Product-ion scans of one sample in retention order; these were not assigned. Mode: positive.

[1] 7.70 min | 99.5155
98.0134 (rel. 999)
78.9984 (rel. 905)
97.0125 (rel. 754)
91.0079 (rel. 744)

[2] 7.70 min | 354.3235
184.0725 (rel. 999)
331.3029 (rel. 861)
332.3022 (rel. 430)
264.2630 (rel. 378)
313.2891 (rel. 145)
121.0708 (rel. 140)
222.9905 (rel. 131)
209.0792 (rel. 121)
343.2874 (rel. 119)
185.0744 (rel. 116)
327.2461 (rel. 114)
86.0996 (rel. 110)
160.0434 (rel. 103)
209.0299 (rel. 92)

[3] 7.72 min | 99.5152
99.5147 (rel. 999)
97.0134 (rel. 231)
90.5050 (rel. 191)
88.0043 (rel. 78)

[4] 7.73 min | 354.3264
184.0721 (rel. 999)
331.3039 (rel. 636)
264.2722 (rel. 410)
125.0973 (rel. 169)
198.9960 (rel. 149)
248.2407 (rel. 145)
256.2580 (rel. 143)
257.9104 (rel. 143)
332.3091 (rel. 143)
313.2862 (rel. 141)
265.2728 (rel. 132)
285.2982 (rel. 132)
349.3187 (rel. 128)
347.2381 (rel. 126)

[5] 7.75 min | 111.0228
109.5163 (rel. 999)
108.5211 (rel. 546)
99.5095 (rel. 446)
100.5112 (rel. 315)

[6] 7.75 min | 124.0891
124.0902 (rel. 999)
107.0843 (rel. 200)

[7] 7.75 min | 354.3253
184.0723 (rel. 999)
264.2670 (rel. 510)
331.3017 (rel. 178)
343.7831 (rel. 147)
332.3066 (rel. 145)
185.0755 (rel. 144)
265.2673 (rel. 141)
230.9123 (rel. 121)
254.1451 (rel. 119)
99.0656 (rel. 110)
154.1762 (rel. 109)
339.7531 (rel. 105)
174.0576 (rel. 104)
340.2607 (rel. 96)

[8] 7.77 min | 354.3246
331.3031 (rel. 999)
354.3204 (rel. 672)
264.2729 (rel. 405)
265.2693 (rel. 313)
184.0741 (rel. 272)
315.8292 (rel. 148)
313.2848 (rel. 137)
135.0817 (rel. 136)
99.0637 (rel. 120)
197.0783 (rel. 116)
77.0055 (rel. 113)
309.1252 (rel. 100)
343.7949 (rel. 95)
147.0868 (rel. 92)

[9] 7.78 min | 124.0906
124.0890 (rel. 999)
105.0700 (rel. 108)
95.0840 (rel. 34)

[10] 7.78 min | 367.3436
264.2733 (rel. 999)
184.0738 (rel. 877)
137.1427 (rel. 512)
159.1207 (rel. 492)
182.0860 (rel. 443)
151.1453 (rel. 419)
97.1005 (rel. 380)
339.1720 (rel. 370)
365.1536 (rel. 361)
263.2457 (rel. 351)
365.2235 (rel. 351)
135.1105 (rel. 327)
284.3006 (rel. 317)
201.1691 (rel. 273)

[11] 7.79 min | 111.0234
100.0160 (rel. 999)
88.0061 (rel. 791)
98.0099 (rel. 611)
79.9995 (rel. 509)
98.9668 (rel. 400)
107.0174 (rel. 400)
97.0120 (rel. 376)
88.0237 (rel. 313)
100.0890 (rel. 102)
100.9724 (rel. 82)

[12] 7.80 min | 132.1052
86.0996 (rel. 999)
112.0183 (rel. 439)
91.9663 (rel. 334)
124.9680 (rel. 295)
117.9566 (rel. 244)
126.9712 (rel. 183)

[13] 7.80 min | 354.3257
184.0737 (rel. 999)
331.3041 (rel. 773)
264.2724 (rel. 590)
313.2953 (rel. 282)
186.0852 (rel. 249)
145.1097 (rel. 208)
185.0775 (rel. 206)
210.0357 (rel. 206)
265.2744 (rel. 199)
86.0997 (rel. 195)
225.1413 (rel. 185)
256.2690 (rel. 185)
230.9207 (rel. 169)
332.3032 (rel. 166)

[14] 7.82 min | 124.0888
124.0886 (rel. 999)
123.0932 (rel. 147)
124.5367 (rel. 12)

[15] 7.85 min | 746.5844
184.0751 (rel. 999)
746.5756 (rel. 417)
605.5615 (rel. 164)
185.0699 (rel. 133)
265.2756 (rel. 117)
603.5213 (rel. 103)
186.0793 (rel. 76)
699.4914 (rel. 76)
111.1198 (rel. 73)
604.5366 (rel. 69)
606.5423 (rel. 65)
125.0015 (rel. 62)
325.1843 (rel. 59)
606.5948 (rel. 53)

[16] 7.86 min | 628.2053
371.0946 (rel. 999)
223.0644 (rel. 971)
355.0706 (rel. 862)
372.0950 (rel. 648)
299.0553 (rel. 523)
225.0438 (rel. 372)
285.0077 (rel. 306)
445.1208 (rel. 286)
266.9954 (rel. 269)
356.0674 (rel. 256)
297.0784 (rel. 245)
357.0714 (rel. 245)
373.0805 (rel. 244)
167.0556 (rel. 223)

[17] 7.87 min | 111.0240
99.5154 (rel. 999)
108.5177 (rel. 890)
109.5158 (rel. 264)
100.5127 (rel. 241)
109.0218 (rel. 176)
109.4078 (rel. 86)

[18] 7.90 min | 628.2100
371.0991 (rel. 999)
355.0648 (rel. 511)
303.0098 (rel. 369)
373.0912 (rel. 326)
625.5515 (rel. 317)
183.8600 (rel. 297)
359.0177 (rel. 280)
445.1011 (rel. 274)
430.7401 (rel. 270)
353.1682 (rel. 264)
356.0501 (rel. 264)
286.0237 (rel. 260)
237.1117 (rel. 254)
299.0640 (rel. 247)

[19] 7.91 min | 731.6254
184.0751 (rel. 999)
729.5761 (rel. 81)
185.0804 (rel. 49)

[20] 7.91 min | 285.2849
261.8920 (rel. 999)
228.9049 (rel. 817)
212.7540 (rel. 669)
245.8829 (rel. 660)
263.8741 (rel. 635)
243.8833 (rel. 594)
111.0805 (rel. 545)
233.8959 (rel. 470)
153.1278 (rel. 454)
148.9606 (rel. 446)
89.0704 (rel. 404)
192.8673 (rel. 380)
251.9215 (rel. 338)
251.9787 (rel. 206)

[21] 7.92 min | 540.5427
540.5369 (rel. 999)
256.2653 (rel. 274)
311.2935 (rel. 214)
293.1491 (rel. 193)
284.3083 (rel. 185)
386.0933 (rel. 181)
115.0788 (rel. 175)
393.0006 (rel. 175)
537.2837 (rel. 168)
537.5306 (rel. 166)
340.0654 (rel. 143)
260.0011 (rel. 133)
522.2824 (rel. 133)
301.1473 (rel. 131)

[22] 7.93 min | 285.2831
261.8949 (rel. 999)
215.1994 (rel. 830)
153.1193 (rel. 495)
262.8803 (rel. 486)
229.8948 (rel. 440)
103.0770 (rel. 403)
102.0640 (rel. 399)
83.0888 (rel. 376)
125.1334 (rel. 376)
149.1360 (rel. 376)
128.0751 (rel. 371)
83.0461 (rel. 367)
195.1775 (rel. 348)
123.1226 (rel. 344)

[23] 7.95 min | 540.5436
284.2839 (rel. 999)
184.0710 (rel. 906)
256.2614 (rel. 689)
282.2818 (rel. 502)
236.0987 (rel. 450)
351.1979 (rel. 426)
371.1701 (rel. 426)
461.1199 (rel. 403)
538.5396 (rel. 397)
297.1282 (rel. 392)
311.3093 (rel. 392)
537.5270 (rel. 380)
528.9879 (rel. 368)
175.1228 (rel. 345)

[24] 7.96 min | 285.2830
285.2809 (rel. 999)
117.0914 (rel. 55)
261.9026 (rel. 41)
263.8954 (rel. 40)
229.2144 (rel. 38)
135.1219 (rel. 33)
103.0753 (rel. 29)
85.1029 (rel. 29)
142.1663 (rel. 26)
199.1624 (rel. 26)
83.0505 (rel. 26)
243.8876 (rel. 25)
267.1993 (rel. 25)
245.0671 (rel. 24)

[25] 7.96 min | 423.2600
359.2122 (rel. 999)
395.2277 (rel. 574)
397.2221 (rel. 510)
174.9911 (rel. 411)
377.2214 (rel. 342)
402.2306 (rel. 286)
396.2313 (rel. 279)
341.1962 (rel. 274)
380.1619 (rel. 250)
377.3800 (rel. 246)
176.9868 (rel. 243)
177.0908 (rel. 236)
159.0378 (rel. 227)
243.0910 (rel. 222)

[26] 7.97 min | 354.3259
184.0731 (rel. 999)
264.2705 (rel. 489)
331.3054 (rel. 433)
332.3066 (rel. 207)
97.0453 (rel. 93)
343.7855 (rel. 91)
224.1700 (rel. 89)
101.0467 (rel. 87)
265.2755 (rel. 87)
186.0851 (rel. 82)
257.2596 (rel. 81)
309.1244 (rel. 73)
333.3065 (rel. 71)
99.0633 (rel. 70)

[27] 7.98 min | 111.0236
109.0193 (rel. 999)
97.0149 (rel. 577)
97.9535 (rel. 308)
98.0102 (rel. 296)
100.9353 (rel. 296)
89.0012 (rel. 293)
100.0122 (rel. 245)
90.9380 (rel. 129)

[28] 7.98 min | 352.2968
264.2670 (rel. 999)
184.0754 (rel. 867)
266.2766 (rel. 291)
125.0010 (rel. 290)
265.2780 (rel. 198)
166.0378 (rel. 184)
331.2870 (rel. 184)
343.2776 (rel. 175)
315.8052 (rel. 167)
249.0032 (rel. 150)
186.0748 (rel. 148)
257.2649 (rel. 146)
183.9982 (rel. 142)
264.3109 (rel. 138)

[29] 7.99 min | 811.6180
184.0737 (rel. 999)
808.5796 (rel. 279)
809.5964 (rel. 149)
185.0782 (rel. 58)

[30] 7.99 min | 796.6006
184.0731 (rel. 999)
793.5787 (rel. 147)
794.5535 (rel. 70)
794.5893 (rel. 64)
792.5981 (rel. 52)
793.6478 (rel. 51)
324.1863 (rel. 46)
448.2034 (rel. 46)
590.4335 (rel. 41)

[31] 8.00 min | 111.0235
100.0154 (rel. 999)
107.0122 (rel. 295)
78.9999 (rel. 234)
106.0218 (rel. 216)
100.9581 (rel. 173)
101.0199 (rel. 61)
97.0123 (rel. 57)
108.9134 (rel. 41)

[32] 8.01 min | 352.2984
184.0741 (rel. 999)
264.2670 (rel. 807)
331.3051 (rel. 350)
175.1173 (rel. 114)
279.1421 (rel. 86)
255.2205 (rel. 82)
332.3074 (rel. 72)
343.7928 (rel. 71)
226.0447 (rel. 70)
177.1643 (rel. 68)
119.0841 (rel. 64)
257.2693 (rel. 64)
274.9407 (rel. 61)

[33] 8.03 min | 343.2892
184.0770 (rel. 999)
299.8489 (rel. 367)
235.9199 (rel. 221)
109.0628 (rel. 217)
205.0212 (rel. 208)
341.1675 (rel. 152)
269.0968 (rel. 97)
241.0899 (rel. 91)

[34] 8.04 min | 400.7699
184.0726 (rel. 999)
202.0382 (rel. 322)
236.0932 (rel. 316)
174.9720 (rel. 313)
217.0891 (rel. 307)
390.2570 (rel. 307)
194.0759 (rel. 275)
194.0188 (rel. 256)
389.2581 (rel. 256)
258.9465 (rel. 243)
183.1215 (rel. 240)
390.7740 (rel. 240)
398.3761 (rel. 237)
292.0891 (rel. 218)

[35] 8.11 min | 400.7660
184.0723 (rel. 999)
389.2729 (rel. 562)
243.1785 (rel. 338)
389.7619 (rel. 308)
302.1874 (rel. 287)
225.0495 (rel. 284)
239.0955 (rel. 272)
85.1037 (rel. 248)
253.1385 (rel. 245)
380.3705 (rel. 245)
380.2410 (rel. 221)
229.0777 (rel. 218)
371.7492 (rel. 218)
387.4618 (rel. 209)

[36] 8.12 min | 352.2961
184.0758 (rel. 999)
264.2695 (rel. 857)
265.2701 (rel. 129)
346.2267 (rel. 120)
315.7618 (rel. 116)
308.2531 (rel. 109)
343.2972 (rel. 91)
207.0684 (rel. 87)
230.1367 (rel. 86)
296.8920 (rel. 81)
185.0832 (rel. 65)
256.2585 (rel. 65)

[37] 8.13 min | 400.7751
184.0760 (rel. 999)
389.2554 (rel. 342)
379.0092 (rel. 326)
380.2505 (rel. 302)
265.1354 (rel. 300)
385.3517 (rel. 300)
390.2662 (rel. 257)
283.2523 (rel. 240)
277.2042 (rel. 226)
104.1011 (rel. 224)
238.0535 (rel. 224)
134.0347 (rel. 197)
316.0781 (rel. 195)
383.3273 (rel. 193)

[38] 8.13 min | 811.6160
184.0739 (rel. 999)
808.5857 (rel. 200)
809.5892 (rel. 138)
185.0764 (rel. 88)

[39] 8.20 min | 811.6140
184.0738 (rel. 999)
808.5853 (rel. 191)
809.5853 (rel. 180)
185.0800 (rel. 48)

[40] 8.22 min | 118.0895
118.0863 (rel. 999)
91.0539 (rel. 173)

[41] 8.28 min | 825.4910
184.0744 (rel. 999)
825.4810 (rel. 601)
305.9893 (rel. 383)
645.4854 (rel. 180)
822.6113 (rel. 140)
481.7275 (rel. 129)
307.9934 (rel. 121)
808.6203 (rel. 112)
85.0304 (rel. 111)
612.2715 (rel. 94)
281.1252 (rel. 92)
823.5307 (rel. 89)
185.0775 (rel. 87)
306.9800 (rel. 84)

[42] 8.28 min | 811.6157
184.0742 (rel. 999)
808.5846 (rel. 251)
809.5853 (rel. 230)
811.6038 (rel. 141)
185.0774 (rel. 103)

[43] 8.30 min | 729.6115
184.0730 (rel. 999)
185.0719 (rel. 92)
667.4814 (rel. 44)
725.5576 (rel. 41)

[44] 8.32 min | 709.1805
184.0750 (rel. 999)
705.5797 (rel. 383)
706.5873 (rel. 340)
707.1656 (rel. 270)
185.0783 (rel. 259)
707.6052 (rel. 120)
369.3516 (rel. 102)
622.0650 (rel. 64)
707.5323 (rel. 59)
275.0861 (rel. 53)
357.0703 (rel. 48)
585.1763 (rel. 44)
186.0795 (rel. 41)

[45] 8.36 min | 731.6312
184.0728 (rel. 999)
185.0774 (rel. 47)
729.5901 (rel. 44)

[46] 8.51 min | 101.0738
101.0728 (rel. 999)
100.1120 (rel. 211)

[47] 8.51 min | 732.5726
184.0745 (rel. 999)
729.5855 (rel. 68)
730.5839 (rel. 47)

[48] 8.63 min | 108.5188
108.1676 (rel. 999)

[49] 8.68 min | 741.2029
299.0585 (rel. 999)
429.0870 (rel. 570)
504.0952 (rel. 424)
503.1001 (rel. 408)
431.0875 (rel. 284)
505.1105 (rel. 267)
313.1175 (rel. 258)
359.0218 (rel. 246)
283.0539 (rel. 230)
460.9482 (rel. 223)
341.0179 (rel. 213)
328.9796 (rel. 211)
343.0254 (rel. 209)
738.5505 (rel. 202)

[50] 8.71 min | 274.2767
157.1373 (rel. 999)
161.1084 (rel. 961)
171.0820 (rel. 542)

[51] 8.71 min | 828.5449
305.9800 (rel. 999)
828.5538 (rel. 925)
825.4879 (rel. 742)
646.5036 (rel. 529)
527.3248 (rel. 384)
184.0715 (rel. 366)
769.5032 (rel. 341)
306.9826 (rel. 338)
647.4982 (rel. 338)
169.0209 (rel. 302)
279.0921 (rel. 302)
186.0742 (rel. 241)
119.0909 (rel. 229)
333.9776 (rel. 229)

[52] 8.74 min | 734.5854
184.0734 (rel. 999)
732.5432 (rel. 213)
731.5980 (rel. 130)
732.6020 (rel. 126)
185.0784 (rel. 73)

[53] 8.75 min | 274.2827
274.2788 (rel. 999)
215.0983 (rel. 164)
216.0077 (rel. 144)
256.1369 (rel. 144)
156.9849 (rel. 47)

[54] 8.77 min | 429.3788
429.3818 (rel. 999)
177.0948 (rel. 486)
233.1604 (rel. 372)
165.0933 (rel. 301)
203.1282 (rel. 276)
91.0573 (rel. 245)
205.1321 (rel. 230)
205.1148 (rel. 215)
370.3503 (rel. 210)
189.1266 (rel. 207)
177.1266 (rel. 200)
205.0833 (rel. 197)
204.1309 (rel. 195)
184.8871 (rel. 185)

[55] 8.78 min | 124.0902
124.0869 (rel. 999)
107.0590 (rel. 37)

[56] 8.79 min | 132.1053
132.1075 (rel. 999)
86.1030 (rel. 368)
87.0952 (rel. 16)

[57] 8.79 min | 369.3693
367.3556 (rel. 999)
326.0933 (rel. 838)
111.1304 (rel. 684)
147.1119 (rel. 671)
175.1365 (rel. 624)
284.8478 (rel. 610)
241.9817 (rel. 604)
285.0144 (rel. 590)
187.1374 (rel. 563)
80.9498 (rel. 557)
149.1216 (rel. 543)
108.0906 (rel. 536)
243.1938 (rel. 530)
367.3148 (rel. 523)

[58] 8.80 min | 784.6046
184.0739 (rel. 999)
782.5717 (rel. 176)
782.1799 (rel. 133)
185.0738 (rel. 112)
288.1895 (rel. 106)
781.5857 (rel. 100)
119.0876 (rel. 82)
758.0271 (rel. 82)
576.4799 (rel. 78)
782.7277 (rel. 77)
299.0005 (rel. 76)
240.9031 (rel. 74)
742.9534 (rel. 73)
369.3321 (rel. 68)

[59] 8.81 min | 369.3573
135.1144 (rel. 999)
367.3378 (rel. 987)
101.0635 (rel. 815)
287.2777 (rel. 500)
113.0556 (rel. 458)
177.1569 (rel. 446)
351.2201 (rel. 428)
181.0808 (rel. 422)
149.1280 (rel. 410)
326.0647 (rel. 404)
214.1012 (rel. 380)
337.2743 (rel. 380)
294.2872 (rel. 345)
237.1152 (rel. 297)

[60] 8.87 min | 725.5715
666.4822 (rel. 999)
369.3743 (rel. 802)
542.4867 (rel. 786)
403.2421 (rel. 595)
140.0759 (rel. 513)
110.0974 (rel. 475)
357.1972 (rel. 475)
667.4844 (rel. 469)
511.2581 (rel. 464)
196.0748 (rel. 448)
252.8867 (rel. 415)
441.2351 (rel. 415)
203.1803 (rel. 382)
376.8975 (rel. 371)

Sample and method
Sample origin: Homo sapiens
Acquired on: maXis
Study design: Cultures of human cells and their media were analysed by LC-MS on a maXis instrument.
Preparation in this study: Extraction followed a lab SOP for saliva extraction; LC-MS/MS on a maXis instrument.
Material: cell culture
Method: maXis
Dataset: Human cell cultures
MassIVE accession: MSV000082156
